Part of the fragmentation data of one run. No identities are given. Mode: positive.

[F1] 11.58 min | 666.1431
87.0436 Th, 39
117.0911 Th, 29
158.9673 Th, 53
226.9542 Th, 100
380.2467 Th, 23
438.2933 Th, 26
447.2953 Th, 30
495.2697 Th, 48
551.3369 Th, 26
607.3982 Th, 37

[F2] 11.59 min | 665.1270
87.0437 Th, 46
158.9639 Th, 48
175.1341 Th, 39
226.9553 Th, 100
409.2697 Th, 54
495.2671 Th, 88
496.2753 Th, 43
551.3342 Th, 62
563.3762 Th, 41
607.4017 Th, 47

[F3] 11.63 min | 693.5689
158.9666 Th, 4
216.9258 Th, 5
226.9530 Th, 10
353.2705 Th, 4
667.4651 Th, 11
667.7961 Th, 10
668.1323 Th, 9
690.4594 Th, 6
691.4667 Th, 16
693.5684 Th, 100

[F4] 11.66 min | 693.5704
216.9253 Th, 6
226.9535 Th, 13
353.2682 Th, 6
559.5226 Th, 4
667.4692 Th, 4
667.7887 Th, 6
668.1284 Th, 6
690.4564 Th, 8
691.4630 Th, 19
693.5686 Th, 100

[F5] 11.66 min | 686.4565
87.0451 Th, 11
226.9534 Th, 7
667.4638 Th, 7
667.7963 Th, 5
668.1329 Th, 5
670.7930 Th, 6
671.1244 Th, 4
683.9570 Th, 5
684.4553 Th, 4
686.4614 Th, 100

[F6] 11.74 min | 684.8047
87.0455 Th, 100
145.0877 Th, 44
158.9663 Th, 38
203.1301 Th, 56
226.9550 Th, 49
341.1956 Th, 39
417.2511 Th, 66
670.7906 Th, 42
671.1218 Th, 70
671.4552 Th, 46

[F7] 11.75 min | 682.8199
87.0440 Th, 100
117.0936 Th, 20
158.9665 Th, 22
200.1225 Th, 28
203.1274 Th, 31
226.9544 Th, 35
423.2655 Th, 21
670.7918 Th, 35
671.1227 Th, 20
679.4633 Th, 28

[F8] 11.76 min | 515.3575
90.9768 Th, 7
107.9699 Th, 8
158.9677 Th, 13
175.0347 Th, 4
226.9561 Th, 9
411.2762 Th, 4
513.3341 Th, 4
515.3559 Th, 100

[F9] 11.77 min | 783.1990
87.0444 Th, 23
158.9676 Th, 6
200.1301 Th, 5
203.1316 Th, 10
226.9533 Th, 14
261.1734 Th, 7
287.1885 Th, 5
779.5272 Th, 8
780.5247 Th, 6
783.1977 Th, 100

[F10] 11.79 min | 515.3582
90.9775 Th, 10
107.9667 Th, 5
158.9675 Th, 17
226.9563 Th, 9
469.3228 Th, 5
513.3467 Th, 4
513.4295 Th, 3
515.3578 Th, 100

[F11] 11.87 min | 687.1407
87.0442 Th, 8
226.9524 Th, 6
409.2687 Th, 4
438.2897 Th, 5
467.3158 Th, 5
496.3276 Th, 5
563.3779 Th, 4
679.4600 Th, 6
685.4438 Th, 7
687.1409 Th, 100

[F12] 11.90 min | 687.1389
117.0907 Th, 4
226.9515 Th, 4
389.2505 Th, 4
409.2736 Th, 5
438.2900 Th, 5
447.2975 Th, 4
563.3841 Th, 4
679.4661 Th, 6
685.4451 Th, 6
687.1402 Th, 100

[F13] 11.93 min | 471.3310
468.5460 Th, 10
471.3300 Th, 100

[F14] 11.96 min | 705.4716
81.0314 Th, 6
87.0444 Th, 17
158.9660 Th, 18
200.1224 Th, 8
203.1300 Th, 7
226.9530 Th, 69
362.9282 Th, 6
686.8030 Th, 7
687.1407 Th, 9
705.4725 Th, 100

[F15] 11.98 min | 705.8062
87.0443 Th, 13
90.9773 Th, 7
158.9657 Th, 14
203.1293 Th, 6
226.9529 Th, 56
294.9401 Th, 5
341.1975 Th, 5
362.9267 Th, 6
686.7986 Th, 7
705.8036 Th, 100

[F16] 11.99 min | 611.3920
87.0475 Th, 13
90.9775 Th, 6
135.0045 Th, 5
200.9572 Th, 16
226.9555 Th, 9
611.3923 Th, 100

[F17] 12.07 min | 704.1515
87.0443 Th, 35
158.9644 Th, 30
200.1222 Th, 6
203.1255 Th, 9
226.9526 Th, 100
294.9381 Th, 6
362.9294 Th, 17
417.2450 Th, 7
591.3710 Th, 6
690.1359 Th, 8

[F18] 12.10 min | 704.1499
87.0440 Th, 30
158.9653 Th, 30
175.1334 Th, 7
200.1236 Th, 6
203.1275 Th, 10
216.9253 Th, 7
226.9531 Th, 100
227.9568 Th, 6
294.9423 Th, 8
362.9272 Th, 8

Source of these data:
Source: Mus musculus
MS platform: maXis
Preparation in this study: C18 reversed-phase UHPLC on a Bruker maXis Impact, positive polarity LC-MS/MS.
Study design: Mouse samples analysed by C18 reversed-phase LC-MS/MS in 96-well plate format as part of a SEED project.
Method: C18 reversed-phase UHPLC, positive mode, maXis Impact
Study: SEED - select analysis files
Tags: SEED
